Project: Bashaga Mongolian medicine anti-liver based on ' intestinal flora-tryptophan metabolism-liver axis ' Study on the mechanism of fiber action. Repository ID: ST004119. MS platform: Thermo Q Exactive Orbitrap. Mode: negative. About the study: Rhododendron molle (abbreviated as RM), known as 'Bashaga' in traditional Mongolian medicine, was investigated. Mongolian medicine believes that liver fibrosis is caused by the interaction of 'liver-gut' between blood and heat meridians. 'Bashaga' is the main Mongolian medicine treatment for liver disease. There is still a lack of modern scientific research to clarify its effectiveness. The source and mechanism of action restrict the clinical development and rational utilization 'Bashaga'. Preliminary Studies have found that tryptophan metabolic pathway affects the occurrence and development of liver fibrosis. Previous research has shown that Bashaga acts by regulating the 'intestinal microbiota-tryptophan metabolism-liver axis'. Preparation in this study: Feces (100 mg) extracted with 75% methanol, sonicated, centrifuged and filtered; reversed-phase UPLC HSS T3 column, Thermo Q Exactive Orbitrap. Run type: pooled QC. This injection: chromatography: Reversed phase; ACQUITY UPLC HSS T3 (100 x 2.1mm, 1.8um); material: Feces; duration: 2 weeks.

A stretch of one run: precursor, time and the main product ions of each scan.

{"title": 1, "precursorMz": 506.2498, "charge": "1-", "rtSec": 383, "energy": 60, "MZ": [78.9576, 219.8070, 253.1491, 289.7895], "RelativeIntensity": [999, 110, 106, 107]}

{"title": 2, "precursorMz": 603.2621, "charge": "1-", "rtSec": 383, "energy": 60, "MZ": [61.9870, 154.9267, 242.2501, 260.9402, 385.1970, 451.9512, 453.0938, 520.9770, 555.2694], "RelativeIntensity": [702, 820, 843, 845, 837, 873, 913, 999, 963]}

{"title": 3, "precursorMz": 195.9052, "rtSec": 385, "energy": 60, "MZ": [61.9870, 103.9188, 160.8410], "RelativeIntensity": [190, 999, 490]}

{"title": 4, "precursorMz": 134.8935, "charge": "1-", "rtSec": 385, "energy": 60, "MZ": [72.0622, 73.9117, 99.9246, 134.8936], "RelativeIntensity": [76, 78, 999, 456]}

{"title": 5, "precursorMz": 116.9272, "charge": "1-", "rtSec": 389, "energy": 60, "MZ": [99.9244, 100.9245, 116.9271], "RelativeIntensity": [999, 109, 132]}

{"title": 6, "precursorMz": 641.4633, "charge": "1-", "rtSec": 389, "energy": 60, "MZ": [56.6926, 92.3421, 109.8914, 308.4678, 327.1558, 333.6436, 543.9339], "RelativeIntensity": [435, 999, 520, 597, 494, 547, 633]}

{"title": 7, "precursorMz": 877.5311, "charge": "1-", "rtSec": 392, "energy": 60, "MZ": [67.1554, 78.9576, 79.3668, 92.3410, 102.9282, 137.5428, 184.5911, 520.9099], "RelativeIntensity": [43, 999, 47, 185, 43, 40, 56, 47]}

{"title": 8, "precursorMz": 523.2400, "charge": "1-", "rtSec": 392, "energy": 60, "MZ": [61.9869, 64.9315, 74.0367, 78.9576, 96.9587, 271.2999, 475.3491], "RelativeIntensity": [932, 102, 83, 999, 148, 109, 103]}

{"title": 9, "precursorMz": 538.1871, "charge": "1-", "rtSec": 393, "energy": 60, "MZ": [62.9627, 78.9576, 96.9587], "RelativeIntensity": [68, 999, 58]}

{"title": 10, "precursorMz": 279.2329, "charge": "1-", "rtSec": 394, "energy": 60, "MZ": [54.2688, 66.7252, 74.9451, 83.4587, 92.3435, 122.9439, 126.3786], "RelativeIntensity": [802, 760, 789, 946, 999, 847, 889]}

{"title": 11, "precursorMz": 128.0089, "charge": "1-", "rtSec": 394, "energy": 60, "MZ": [115.1646], "RelativeIntensity": [999]}

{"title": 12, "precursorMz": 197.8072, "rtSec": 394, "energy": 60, "MZ": [61.9868, 160.8410, 162.8381], "RelativeIntensity": [94, 357, 999]}

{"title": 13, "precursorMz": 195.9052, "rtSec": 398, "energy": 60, "MZ": [61.9870, 103.9188, 160.8410], "RelativeIntensity": [211, 999, 479]}

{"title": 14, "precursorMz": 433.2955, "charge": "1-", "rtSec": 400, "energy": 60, "MZ": [78.9574, 168.9452, 255.1347, 286.3580], "RelativeIntensity": [999, 549, 575, 572]}

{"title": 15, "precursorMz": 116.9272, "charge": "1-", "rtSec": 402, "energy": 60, "MZ": [99.9244, 100.9245, 116.9271], "RelativeIntensity": [999, 118, 134]}

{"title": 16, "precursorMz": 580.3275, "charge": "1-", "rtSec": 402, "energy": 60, "MZ": [61.9869, 64.9809, 116.0493, 131.0365, 144.0444, 146.0601, 187.9175, 460.0023, 522.7939], "RelativeIntensity": [92, 70, 999, 123, 627, 88, 80, 78, 72]}

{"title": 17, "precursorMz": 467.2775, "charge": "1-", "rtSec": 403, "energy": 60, "MZ": [78.9576, 152.9939], "RelativeIntensity": [999, 48]}

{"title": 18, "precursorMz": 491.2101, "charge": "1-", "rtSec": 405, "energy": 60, "MZ": [61.9869, 74.9525, 78.9578, 81.9597, 87.9233, 99.9246, 103.9187, 116.9270, 137.9074, 310.2327, 405.4447, 443.4867, 445.2058, 463.2154], "RelativeIntensity": [380, 266, 240, 226, 246, 999, 480, 855, 279, 220, 220, 226, 316, 225]}

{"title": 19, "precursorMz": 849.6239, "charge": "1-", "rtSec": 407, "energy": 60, "MZ": [128.1563, 289.8521, 305.3815, 310.1963, 357.1992, 400.2883, 577.3451], "RelativeIntensity": [755, 716, 795, 702, 667, 819, 999]}

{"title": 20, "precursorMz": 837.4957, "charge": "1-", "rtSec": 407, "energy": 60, "MZ": [77.0278, 89.9372, 112.8999, 164.1536, 224.0560, 369.8770, 447.3178, 797.1464], "RelativeIntensity": [669, 785, 825, 782, 901, 877, 857, 999]}

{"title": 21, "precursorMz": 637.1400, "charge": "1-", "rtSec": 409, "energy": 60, "MZ": [62.1210, 67.3804, 70.4397, 71.6003, 73.5674, 76.5740, 76.6963, 89.5437, 92.3446, 104.6022, 207.4586, 310.9202, 527.8185], "RelativeIntensity": [204, 233, 215, 219, 260, 192, 210, 187, 999, 252, 253, 319, 258]}

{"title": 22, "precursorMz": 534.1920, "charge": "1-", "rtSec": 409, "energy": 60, "MZ": [88.1035, 325.8866, 330.7200, 350.3905, 439.2383, 520.9154], "RelativeIntensity": [859, 853, 880, 827, 759, 999]}

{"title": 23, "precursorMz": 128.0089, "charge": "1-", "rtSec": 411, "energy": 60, "MZ": [53.1749, 56.1352, 61.0115, 65.3893, 84.2560, 107.1775, 108.2773], "RelativeIntensity": [778, 783, 784, 882, 975, 999, 952]}

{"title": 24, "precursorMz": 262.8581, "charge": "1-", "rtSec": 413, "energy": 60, "MZ": [50.5663, 56.7417, 57.6177, 61.9438, 62.0990, 62.3966, 69.7947, 72.8247, 88.1821, 95.1400, 95.7226], "RelativeIntensity": [743, 896, 832, 773, 786, 877, 861, 911, 887, 999, 933]}

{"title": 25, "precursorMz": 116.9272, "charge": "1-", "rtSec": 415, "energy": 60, "MZ": [99.9244, 100.9246, 116.9272], "RelativeIntensity": [999, 111, 121]}

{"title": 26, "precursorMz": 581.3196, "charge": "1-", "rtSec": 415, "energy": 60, "MZ": [61.9869], "RelativeIntensity": [999]}

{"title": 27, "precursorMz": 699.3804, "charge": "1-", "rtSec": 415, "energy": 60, "MZ": [61.9158, 67.9032, 71.0123, 81.0962, 120.0886, 184.8179, 268.0349, 303.8934, 404.7451, 621.3859], "RelativeIntensity": [512, 482, 999, 740, 571, 583, 591, 730, 642, 608]}

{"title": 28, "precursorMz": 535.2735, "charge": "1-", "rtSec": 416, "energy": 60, "MZ": [78.9577, 79.9558, 80.9632, 96.9586, 479.8666], "RelativeIntensity": [250, 380, 149, 999, 175]}

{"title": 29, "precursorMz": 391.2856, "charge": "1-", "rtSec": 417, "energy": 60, "MZ": [57.0516, 69.0331, 75.9059, 147.1933, 391.2842], "RelativeIntensity": [357, 934, 361, 490, 999]}

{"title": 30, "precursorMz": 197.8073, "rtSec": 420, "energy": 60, "MZ": [61.9870, 160.8411, 162.8381], "RelativeIntensity": [146, 452, 999]}

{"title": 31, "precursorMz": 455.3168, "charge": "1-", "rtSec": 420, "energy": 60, "MZ": [96.9584, 147.1839, 363.2429, 431.8615, 455.3219], "RelativeIntensity": [964, 843, 877, 999, 939]}

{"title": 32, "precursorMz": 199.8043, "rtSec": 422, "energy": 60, "MZ": [61.9869, 99.9242, 143.9115, 162.8381, 164.8352], "RelativeIntensity": [160, 90, 42, 815, 999]}

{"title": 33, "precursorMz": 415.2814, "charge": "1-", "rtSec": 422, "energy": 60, "MZ": [87.0551, 89.0430, 95.9128, 99.0549, 359.0799], "RelativeIntensity": [814, 260, 239, 999, 246]}

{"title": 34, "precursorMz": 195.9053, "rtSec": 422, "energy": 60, "MZ": [61.9869, 103.9189, 160.8411], "RelativeIntensity": [265, 984, 999]}

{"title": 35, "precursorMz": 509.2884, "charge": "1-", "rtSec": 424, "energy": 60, "MZ": [78.9576, 96.9681], "RelativeIntensity": [999, 49]}

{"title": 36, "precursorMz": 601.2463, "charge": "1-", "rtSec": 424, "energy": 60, "MZ": [53.1154, 61.7418, 127.3111, 130.4823, 140.2833, 189.5790, 205.2292, 385.8162, 451.8768], "RelativeIntensity": [718, 842, 960, 915, 841, 842, 999, 874, 882]}

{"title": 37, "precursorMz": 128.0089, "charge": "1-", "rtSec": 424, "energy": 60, "MZ": [50.2520, 65.3106, 79.2279, 82.1982, 93.9370, 117.7907], "RelativeIntensity": [698, 884, 983, 852, 999, 861]}

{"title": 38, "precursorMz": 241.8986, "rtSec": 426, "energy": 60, "MZ": [61.9869, 103.9188], "RelativeIntensity": [203, 999]}

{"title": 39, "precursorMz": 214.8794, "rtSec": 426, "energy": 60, "MZ": [61.9869, 122.8929, 144.0079], "RelativeIntensity": [578, 999, 250]}

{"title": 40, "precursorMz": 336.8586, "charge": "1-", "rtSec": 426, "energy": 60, "MZ": [59.1618, 59.4415, 72.2759, 85.5858, 87.9236, 92.3449, 163.7032, 163.9644, 215.4824, 225.7203], "RelativeIntensity": [707, 654, 847, 703, 927, 999, 758, 743, 939, 984]}

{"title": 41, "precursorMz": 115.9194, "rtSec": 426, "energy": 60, "MZ": [99.9244, 115.9194], "RelativeIntensity": [999, 97]}

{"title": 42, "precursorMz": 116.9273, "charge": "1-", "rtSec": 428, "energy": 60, "MZ": [99.9244, 100.9245, 116.9273], "RelativeIntensity": [999, 116, 152]}

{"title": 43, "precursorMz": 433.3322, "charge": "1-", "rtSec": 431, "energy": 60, "MZ": [86.8654, 103.9524, 127.8749, 334.6664], "RelativeIntensity": [720, 825, 779, 999]}

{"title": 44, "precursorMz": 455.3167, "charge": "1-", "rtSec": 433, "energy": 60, "MZ": [50.4193, 51.4490, 53.4094, 72.4563, 78.9576, 92.3447, 95.4385, 95.5009, 115.0520, 124.2286, 146.3293], "RelativeIntensity": [61, 71, 71, 73, 999, 87, 85, 96, 89, 78, 86]}

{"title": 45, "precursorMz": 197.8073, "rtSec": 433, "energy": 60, "MZ": [61.9868, 92.3410, 160.8414, 162.8381], "RelativeIntensity": [118, 83, 341, 999]}

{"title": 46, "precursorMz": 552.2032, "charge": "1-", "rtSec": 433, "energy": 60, "MZ": [78.9576, 99.9242], "RelativeIntensity": [999, 79]}

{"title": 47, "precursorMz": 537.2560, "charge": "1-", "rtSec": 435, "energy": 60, "MZ": [61.9869, 78.9577, 96.9587, 182.9227, 194.0172], "RelativeIntensity": [999, 814, 143, 82, 79]}

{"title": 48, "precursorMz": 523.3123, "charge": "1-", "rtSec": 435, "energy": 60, "MZ": [58.3954, 61.4232, 92.3428, 109.5617, 223.2608], "RelativeIntensity": [208, 221, 999, 258, 298]}

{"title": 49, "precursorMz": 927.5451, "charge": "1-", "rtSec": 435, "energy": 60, "MZ": [78.9576, 520.3862, 677.6174, 793.3289, 862.5390], "RelativeIntensity": [999, 40, 45, 49, 40]}

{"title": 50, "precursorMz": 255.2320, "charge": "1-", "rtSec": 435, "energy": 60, "MZ": [53.7528, 61.6287, 92.3417, 116.0095, 220.0818], "RelativeIntensity": [495, 581, 999, 638, 655]}

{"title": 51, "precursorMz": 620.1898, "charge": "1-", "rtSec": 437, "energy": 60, "MZ": [70.7469, 78.9576, 83.7716, 88.8232, 114.6538, 117.4325, 151.2353, 158.5879, 160.1609, 234.1554], "RelativeIntensity": [108, 999, 114, 107, 140, 114, 115, 118, 102, 122]}

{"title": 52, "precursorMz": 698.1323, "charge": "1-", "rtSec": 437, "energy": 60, "MZ": [51.0342, 78.9573, 155.1162, 194.7701, 300.3138, 486.0084, 520.8859], "RelativeIntensity": [798, 928, 999, 787, 940, 877, 975]}

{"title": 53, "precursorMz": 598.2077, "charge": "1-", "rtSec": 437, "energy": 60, "MZ": [78.9575, 99.8587, 121.1463, 149.0840, 201.1457, 407.8348], "RelativeIntensity": [999, 85, 114, 86, 83, 114]}

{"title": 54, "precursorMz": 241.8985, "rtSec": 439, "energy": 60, "MZ": [61.9869, 103.9188], "RelativeIntensity": [196, 999]}

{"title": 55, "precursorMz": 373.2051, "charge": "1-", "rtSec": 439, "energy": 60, "MZ": [79.9559], "RelativeIntensity": [999]}

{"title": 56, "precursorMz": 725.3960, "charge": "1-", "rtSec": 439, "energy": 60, "MZ": [59.0124, 71.0123, 133.9498, 143.9512, 248.1178, 264.2001, 374.8844, 484.6979, 571.5099, 620.6245], "RelativeIntensity": [736, 999, 692, 679, 738, 744, 823, 836, 928, 831]}

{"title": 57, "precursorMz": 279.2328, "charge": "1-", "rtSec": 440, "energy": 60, "MZ": [59.6002, 65.9556, 74.7254, 87.2659, 92.3425, 239.3567, 240.2134], "RelativeIntensity": [503, 420, 417, 404, 999, 470, 461]}

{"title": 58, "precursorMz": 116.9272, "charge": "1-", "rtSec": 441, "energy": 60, "MZ": [99.9245, 100.9246, 116.9272], "RelativeIntensity": [999, 124, 127]}

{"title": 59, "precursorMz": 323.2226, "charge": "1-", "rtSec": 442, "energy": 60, "MZ": [57.0328, 74.9649, 77.9916, 132.1598, 241.0348, 293.0086], "RelativeIntensity": [999, 911, 811, 785, 815, 817]}

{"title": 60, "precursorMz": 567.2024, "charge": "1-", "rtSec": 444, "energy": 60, "MZ": [63.1832, 75.5293, 78.9577, 92.3439, 148.5002, 176.4675, 369.8839, 378.7224], "RelativeIntensity": [106, 125, 999, 133, 119, 121, 130, 137]}
